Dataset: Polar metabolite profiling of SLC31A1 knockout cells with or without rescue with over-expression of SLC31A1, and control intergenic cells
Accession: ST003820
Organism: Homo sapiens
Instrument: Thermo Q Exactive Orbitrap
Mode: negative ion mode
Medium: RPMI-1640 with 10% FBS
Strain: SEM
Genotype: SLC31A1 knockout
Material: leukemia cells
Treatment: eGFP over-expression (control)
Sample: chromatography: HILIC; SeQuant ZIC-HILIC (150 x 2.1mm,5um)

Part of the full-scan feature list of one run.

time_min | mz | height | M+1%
7.03 | 124.991 | 8.4e5 | -
7.03 | 758.965 | 7.4e5 | -
7.03 | 296.476 | 7.3e5 | -
7.03 | 97.041 | 6.1e5 | -
7.03 | 337.059 | 5.9e5 | -
7.03 | 123.020 | 4.4e5 | -
7.03 | 156.030 | 4.3e5 | -
7.03 | 285.025 | 3.5e5 | -
7.03 | 183.013 | 3.5e5 | -
7.03 | 231.051 | 3.4e5 | -
7.03 | 324.000 | 3.4e5 | -
7.03 | 111.009 | 3.4e5 | -
7.03 | 309.916 | 3.3e5 | -
7.05 | 625.950 | 4.0e6 | 30
7.05 | 693.885 | 3.8e5 | 29
7.06 | 527.008 | 1.6e6 | 21
7.06 | 247.027 | 8.1e5 | -
7.06 | 173.026 | 6.3e5 | -
7.06 | 207.051 | 4.1e5 | -
7.08 | 256.951 | 7.3e5 | -
7.08 | 534.994 | 6.9e5 | -
7.08 | 274.481 | 5.5e5 | -
7.08 | 276.041 | 4.9e5 | -
7.08 | 287.923 | 3.9e5 | -
7.08 | 395.015 | 3.5e5 | -
7.10 | 553.986 | 3.1e5 | -
7.11 | 556.982 | 4.1e6 | -
7.11 | 277.037 | 1.9e6 | -
7.11 | 554.984 | 1.4e6 | 31
7.11 | 660.956 | 9.1e5 | 30
7.11 | 101.005 | 8.7e5 | -
7.11 | 243.932 | 8.5e5 | -
7.11 | 122.025 | 7.1e5 | -
7.11 | 136.040 | 6.0e5 | -
7.11 | 391.994 | 5.3e5 | -
7.11 | 178.983 | 4.3e5 | -
7.11 | 256.236 | 4.1e5 | -
7.11 | 258.030 | 3.9e5 | -
7.14 | 387.938 | 3.0e6 | 16
7.14 | 198.934 | 1.6e6 | -
7.14 | 216.944 | 1.1e6 | -
7.14 | 251.997 | 5.9e5 | -
7.14 | 260.934 | 5.7e5 | -
7.14 | 317.032 | 3.8e5 | -
7.14 | 121.082 | 3.6e5 | -
7.14 | 300.017 | 3.3e5 | -
7.14 | 119.016 | 3.2e5 | -
7.16 | 427.000 | 5.8e5 | -
7.16 | 71.014 | 4.0e6 | -
7.16 | 363.038 | 3.4e6 | 12
7.16 | 259.027 | 1.6e6 | -
7.16 | 174.041 | 1.2e6 | -
7.16 | 557.985 | 9.3e5 | -
7.16 | 362.042 | 8.9e5 | -
7.16 | 333.028 | 8.1e5 | -
7.16 | 270.006 | 6.3e5 | -
7.16 | 345.008 | 6.0e5 | -
7.16 | 342.960 | 5.0e5 | -
7.16 | 143.016 | 4.2e5 | -
7.16 | 115.004 | 4.1e5 | -
7.16 | 558.978 | 3.9e5 | -
7.16 | 221.007 | 3.8e5 | -
7.16 | 525.010 | 3.1e5 | -
7.18 | 442.959 | 6.9e5 | -
7.18 | 321.018 | 6.5e5 | -
7.19 | 215.838 | 1.2e6 | -
7.19 | 226.830 | 8.6e5 | -
7.19 | 217.836 | 7.5e5 | -
7.19 | 362.054 | 7.3e5 | -
7.19 | 330.027 | 6.5e5 | -
7.19 | 161.002 | 5.4e5 | -
7.19 | 94.030 | 3.7e5 | -
7.19 | 303.017 | 3.5e5 | -
7.21 | 522.878 | 4.6e5 | -
7.21 | 316.739 | 4.5e5 | -
7.22 | 387.821 | 1.7e6 | 11
7.22 | 151.026 | 1.4e6 | -
7.22 | 304.048 | 5.9e5 | -
7.22 | 291.017 | 4.4e5 | -
7.22 | 294.179 | 3.9e5 | -
7.22 | 273.006 | 3.4e5 | -
7.23 | 327.959 | 4.2e5 | -
7.24 | 192.051 | 1.4e6 | -
7.24 | 304.036 | 9.7e5 | -
7.24 | 361.023 | 7.1e5 | -
7.24 | 135.030 | 3.6e5 | -
7.24 | 80.012 | 3.5e5 | -
7.24 | 112.015 | 3.3e5 | -
7.27 | 80.965 | 1.4e6 | -
7.27 | 360.971 | 9.1e5 | 12
7.27 | 111.009 | 3.1e5 | -
7.30 | 148.994 | 6.7e5 | -
7.30 | 333.058 | 6.2e5 | 18
7.30 | 372.971 | 3.8e5 | -
7.30 | 187.098 | 3.0e5 | -
7.32 | 233.030 | 3.6e6 | -
7.32 | 120.070 | 3.1e6 | -
7.32 | 191.020 | 2.4e6 | -
7.32 | 129.019 | 2.1e6 | -
7.32 | 245.039 | 1.8e6 | -
7.32 | 204.051 | 1.5e6 | -
7.32 | 298.003 | 1.5e6 | -
7.32 | 166.054 | 1.2e6 | -
7.32 | 294.994 | 1.1e6 | -
7.32 | 460.960 | 4.6e5 | -
7.32 | 197.979 | 4.3e5 | -
7.32 | 335.025 | 4.0e5 | -
7.32 | 586.993 | 3.5e5 | 44
7.32 | 136.994 | 3.1e5 | -
7.35 | 127.051 | 4.9e5 | -
7.35 | 270.967 | 4.8e5 | -
7.35 | 101.024 | 4.5e5 | -
7.35 | 231.051 | 4.4e5 | -
7.37 | 548.969 | 2.5e6 | 22
7.37 | 76.970 | 2.6e6 | -
7.37 | 100.004 | 1.7e6 | -
7.37 | 626.953 | 9.6e5 | -
7.37 | 252.921 | 9.0e5 | -
7.37 | 298.913 | 5.9e5 | -
7.37 | 109.041 | 4.9e5 | -
7.37 | 155.046 | 4.4e5 | -
7.37 | 355.000 | 4.3e5 | -
7.37 | 394.761 | 3.6e5 | -
7.37 | 198.986 | 3.5e5 | -
7.37 | 125.007 | 3.5e5 | -
7.37 | 234.034 | 3.0e5 | -
7.39 | 246.043 | 4.0e5 | -
7.40 | 274.000 | 3.9e6 | -
7.40 | 269.039 | 2.9e6 | -
7.40 | 247.027 | 2.8e6 | -
7.40 | 277.037 | 2.4e6 | -
7.40 | 416.947 | 2.3e6 | 18
7.40 | 394.931 | 2.1e6 | -
7.40 | 228.012 | 2.1e6 | -
7.40 | 122.991 | 1.8e6 | -
7.40 | 303.975 | 1.7e6 | -
7.40 | 275.979 | 1.6e6 | -
7.40 | 273.976 | 1.6e6 | -
7.40 | 363.038 | 1.6e6 | -
7.40 | 110.991 | 1.5e6 | -
7.40 | 98.743 | 1.4e6 | -
7.40 | 321.001 | 1.4e6 | 8
7.40 | 261.980 | 1.2e6 | -
7.40 | 812.920 | 1.1e6 | -
7.40 | 277.996 | 1.0e6 | -
7.40 | 308.990 | 1.0e6 | -
7.40 | 148.994 | 9.7e5 | -
7.40 | 321.985 | 9.3e5 | -
7.40 | 422.996 | 9.1e5 | -
7.40 | 379.007 | 8.4e5 | -
7.40 | 87.885 | 7.9e5 | -
7.40 | 394.923 | 7.5e5 | -
7.40 | 394.755 | 7.4e5 | -
7.40 | 108.004 | 7.3e5 | -
7.40 | 185.969 | 7.3e5 | -
7.40 | 153.992 | 7.2e5 | -
7.40 | 395.941 | 7.0e5 | -
7.40 | 395.995 | 6.9e5 | -
7.40 | 151.981 | 6.2e5 | -
7.40 | 153.990 | 6.1e5 | -
7.40 | 306.967 | 6.0e5 | -
7.40 | 462.918 | 6.0e5 | -
7.40 | 107.991 | 5.9e5 | -
7.40 | 226.018 | 5.9e5 | -
7.40 | 276.041 | 5.7e5 | -
7.40 | 154.963 | 5.7e5 | -
7.40 | 627.946 | 5.6e5 | 29
7.40 | 394.916 | 5.2e5 | -
7.40 | 317.032 | 5.1e5 | -
7.40 | 343.967 | 4.9e5 | -
7.40 | 396.933 | 4.7e5 | -
7.40 | 301.011 | 4.6e5 | -
7.40 | 362.042 | 4.6e5 | -
7.40 | 394.892 | 4.5e5 | -
7.40 | 151.994 | 4.5e5 | -
7.40 | 335.044 | 4.4e5 | -
7.40 | 276.053 | 4.2e5 | -
7.40 | 395.030 | 4.2e5 | -
7.40 | 107.999 | 4.1e5 | -
7.40 | 262.988 | 4.1e5 | -
7.40 | 495.977 | 3.9e5 | -
7.40 | 306.036 | 3.8e5 | -
7.40 | 153.030 | 3.7e5 | -
7.40 | 183.013 | 3.6e5 | -
7.40 | 292.964 | 3.5e5 | -
7.40 | 171.988 | 3.5e5 | -
7.40 | 278.983 | 3.5e5 | -
7.40 | 395.054 | 3.3e5 | -
7.40 | 372.957 | 3.2e5 | -
7.40 | 135.986 | 3.2e5 | -
7.40 | 246.023 | 3.2e5 | -
7.40 | 242.982 | 3.1e5 | -
7.40 | 316.040 | 3.1e5 | -
7.42 | 625.950 | 3.4e6 | -
7.42 | 459.907 | 4.7e5 | -
7.43 | 288.918 | 1.9e6 | -
7.43 | 432.944 | 1.1e6 | -
7.43 | 492.897 | 9.7e5 | 23
7.43 | 173.009 | 4.0e5 | -
7.43 | 245.015 | 3.5e5 | -
7.43 | 410.960 | 3.4e5 | -
7.45 | 305.052 | 5.4e5 | -
7.45 | 277.944 | 8.3e5 | -
7.45 | 215.020 | 7.1e5 | -
7.45 | 139.999 | 5.0e5 | -
7.45 | 244.027 | 4.9e5 | -
7.45 | 497.888 | 4.3e5 | -
7.45 | 273.883 | 3.2e5 | -
7.45 | 323.079 | 3.2e5 | -
7.48 | 379.123 | 4.9e5 | -
7.48 | 299.966 | 4.0e5 | -
7.51 | 106.996 | 4.2e6 | -
7.51 | 272.883 | 1.6e6 | -
7.51 | 395.176 | 4.4e5 | -
7.51 | 199.991 | 4.1e5 | -
7.51 | 110.025 | 3.6e5 | -
7.51 | 153.031 | 3.4e5 | -
7.53 | 116.929 | 3.5e6 | -
7.53 | 151.061 | 3.4e6 | 6
7.53 | 275.041 | 2.6e6 | 10
7.53 | 111.020 | 6.8e5 | -
7.53 | 260.058 | 5.4e5 | -
7.53 | 154.996 | 5.0e5 | -
7.53 | 344.985 | 4.5e5 | 25
7.53 | 192.911 | 4.3e5 | -
7.53 | 197.977 | 4.2e5 | -
7.53 | 198.954 | 3.7e5 | -
7.53 | 80.012 | 3.3e5 | -
7.53 | 196.903 | 3.1e5 | -
7.55 | 320.080 | 4.0e5 | -
7.56 | 163.025 | 1.7e6 | -
7.56 | 195.906 | 1.3e6 | -
7.56 | 181.992 | 6.8e5 | -
7.56 | 531.969 | 4.0e5 | 38
7.56 | 263.999 | 4.0e5 | -
7.59 | 265.074 | 3.2e6 | 9
7.59 | 264.077 | 7.3e5 | -
7.59 | 148.994 | 6.7e5 | -
7.59 | 348.993 | 3.7e5 | -
7.59 | 138.002 | 3.4e5 | -
7.59 | 177.058 | 3.0e5 | -
7.61 | 277.037 | 2.6e6 | 10
7.61 | 203.037 | 1.7e6 | -
7.61 | 221.047 | 1.3e6 | -
7.61 | 307.048 | 1.3e6 | 11
7.61 | 233.047 | 8.4e5 | -
7.61 | 235.027 | 7.2e5 | -
7.61 | 262.950 | 6.1e5 | -
7.61 | 303.985 | 4.9e5 | -
7.61 | 231.032 | 4.3e5 | -
7.61 | 204.088 | 4.2e5 | -
7.61 | 784.150 | 3.6e5 | -
7.61 | 212.076 | 3.3e5 | -
7.61 | 230.048 | 3.2e5 | -
7.61 | 185.969 | 3.0e5 | -
7.63 | 276.041 | 5.3e5 | 28
7.64 | 105.015 | 1.3e6 | -
7.64 | 189.021 | 8.3e5 | -
7.64 | 105.015 | 6.9e5 | -
7.64 | 189.091 | 6.3e5 | -
7.64 | 202.040 | 4.5e5 | -
7.64 | 223.046 | 4.0e5 | -
7.64 | 202.049 | 3.8e5 | -
7.67 | 217.016 | 1.1e6 | -
7.67 | 173.026 | 5.1e5 | -
7.67 | 101.005 | 5.0e5 | -
7.67 | 104.990 | 3.9e5 | -
7.67 | 102.020 | 3.2e5 | -
7.67 | 296.013 | 3.2e5 | -
7.69 | 274.038 | 2.3e6 | -
7.69 | 131.016 | 1.6e6 | -
7.69 | 297.009 | 1.4e6 | -
7.69 | 214.016 | 1.0e6 | -
7.69 | 330.980 | 9.2e5 | -
7.69 | 119.035 | 5.3e5 | -
7.69 | 291.053 | 4.0e5 | -
7.69 | 216.020 | 3.7e5 | -
7.69 | 278.998 | 3.7e5 | -
7.72 | 219.023 | 2.0e6 | -
7.72 | 105.048 | 5.0e5 | -
7.72 | 145.012 | 3.8e5 | -
7.72 | 341.019 | 3.3e5 | -
7.75 | 105.016 | 1.6e6 | -
7.75 | 275.022 | 1.1e6 | 12
7.75 | 337.059 | 6.7e5 | -
7.75 | 187.072 | 4.6e5 | -
7.75 | 105.026 | 4.1e5 | -
7.77 | 116.929 | 4.1e6 | -
7.77 | 208.993 | 3.8e6 | -
7.77 | 275.958 | 2.0e6 | -
7.77 | 105.023 | 1.8e6 | -
7.77 | 304.981 | 1.6e6 | -
7.77 | 207.997 | 9.8e5 | -
7.77 | 273.041 | 6.9e5 | 17
7.77 | 183.013 | 4.5e5 | -
7.77 | 130.019 | 4.2e5 | -
7.77 | 274.026 | 4.1e5 | -
7.77 | 136.994 | 3.4e5 | -
7.77 | 154.996 | 3.1e5 | -
7.80 | 72.993 | 2.1e6 | -
7.80 | 96.977 | 1.4e6 | -
7.80 | 306.064 | 7.8e5 | 18
7.80 | 204.944 | 6.8e5 | -
7.80 | 148.994 | 5.7e5 | -
7.80 | 285.974 | 4.9e5 | -
7.80 | 165.040 | 3.7e5 | -
7.82 | 286.970 | 1.6e6 | -
7.82 | 192.051 | 1.4e6 | -
7.82 | 187.942 | 1.1e6 | -
7.82 | 100.986 | 9.0e5 | -
7.82 | 320.043 | 6.0e5 | -
7.85 | 105.024 | 7.8e5 | -
7.85 | 233.030 | 6.8e5 | -
7.85 | 96.985 | 4.1e5 | -
7.85 | 99.926 | 3.3e5 | -
7.88 | 251.041 | 5.0e5 | -
7.88 | 186.041 | 4.0e5 | -
7.88 | 163.113 | 3.6e5 | -
7.88 | 154.996 | 3.6e5 | -
7.88 | 578.931 | 3.5e5 | -
7.90 | 304.048 | 9.0e5 | -
7.90 | 492.897 | 7.8e5 | -
7.90 | 793.938 | 5.9e5 | -
7.90 | 196.029 | 5.4e5 | -
7.90 | 199.991 | 4.5e5 | -
7.93 | 625.950 | 4.1e6 | 24
7.93 | 458.903 | 2.9e6 | -
7.93 | 217.035 | 4.7e5 | -
7.93 | 245.971 | 3.5e5 | -
7.95 | 293.069 | 1.2e6 | -
7.96 | 172.958 | 1.9e6 | -
7.96 | 426.955 | 1.0e6 | -
7.96 | 460.961 | 7.9e5 | -
7.96 | 263.999 | 4.8e5 | -
7.96 | 292.072 | 3.7e5 | -
7.96 | 477.889 | 3.2e5 | -
7.96 | 200.986 | 3.1e5 | -
7.96 | 295.885 | 3.1e5 | -
7.98 | 76.970 | 3.2e6 | -
7.98 | 792.936 | 1.9e6 | -
7.98 | 248.046 | 1.2e6 | -
7.98 | 117.929 | 6.9e5 | -
7.98 | 169.008 | 5.7e5 | -
7.98 | 459.907 | 5.7e5 | -
7.98 | 196.903 | 5.6e5 | -
7.98 | 162.041 | 5.1e5 | -
7.98 | 253.093 | 4.6e5 | -
7.98 | 497.889 | 4.2e5 | -
7.98 | 206.031 | 4.0e5 | -
8.00 | 627.946 | 6.9e5 | 27
8.01 | 195.906 | 1.9e6 | 9
8.01 | 460.901 | 1.5e6 | -
8.01 | 154.947 | 6.2e5 | -
8.01 | 246.030 | 4.9e5 | -
8.01 | 154.996 | 3.5e5 | -
8.01 | 172.025 | 3.3e5 | -
8.01 | 309.916 | 3.3e5 | -
8.01 | 127.999 | 3.2e5 | -
8.01 | 394.916 | 3.2e5 | -
8.03 | 247.027 | 1.9e6 | -
8.04 | 160.025 | 2.7e6 | 5
8.04 | 95.980 | 2.0e6 | -
8.04 | 289.961 | 1.2e6 | 11
8.04 | 192.911 | 7.5e5 | -
8.04 | 323.079 | 7.1e5 | -
8.04 | 239.004 | 6.8e5 | -
8.04 | 143.916 | 4.2e5 | -
8.04 | 191.039 | 3.8e5 | -
8.04 | 283.264 | 3.0e5 | -
8.06 | 403.556 | 8.8e5 | -
8.06 | 229.959 | 4.6e5 | -
8.06 | 94.982 | 4.2e5 | -
8.06 | 316.981 | 3.5e5 | -
8.06 | 173.093 | 3.2e5 | -
8.09 | 272.883 | 3.8e6 | -
8.09 | 273.883 | 7.4e5 | -
8.09 | 274.881 | 3.6e5 | -
8.09 | 151.997 | 3.2e5 | -
8.09 | 404.058 | 3.1e5 | -
8.12 | 114.056 | 3.4e6 | -
8.12 | 88.004 | 2.3e6 | -
8.12 | 201.041 | 9.0e5 | -
8.12 | 277.944 | 8.7e5 | -
8.12 | 808.120 | 7.7e5 | -
8.12 | 395.007 | 4.1e5 | -
8.12 | 402.991 | 3.7e5 | -
8.12 | 216.854 | 3.6e5 | -
8.14 | 496.887 | 1.7e6 | -
8.14 | 154.015 | 1.7e6 | -
8.14 | 555.998 | 5.1e5 | -
8.14 | 153.991 | 3.6e5 | -
8.14 | 350.861 | 3.1e5 | 34
8.17 | 351.074 | 5.8e5 | -
8.17 | 185.987 | 5.4e5 | -
8.17 | 330.903 | 5.0e5 | -
8.17 | 198.954 | 3.6e5 | -
8.17 | 125.007 | 3.3e5 | -
8.20 | 344.977 | 8.0e5 | -
8.20 | 102.056 | 6.1e5 | -
8.20 | 314.966 | 5.0e5 | -
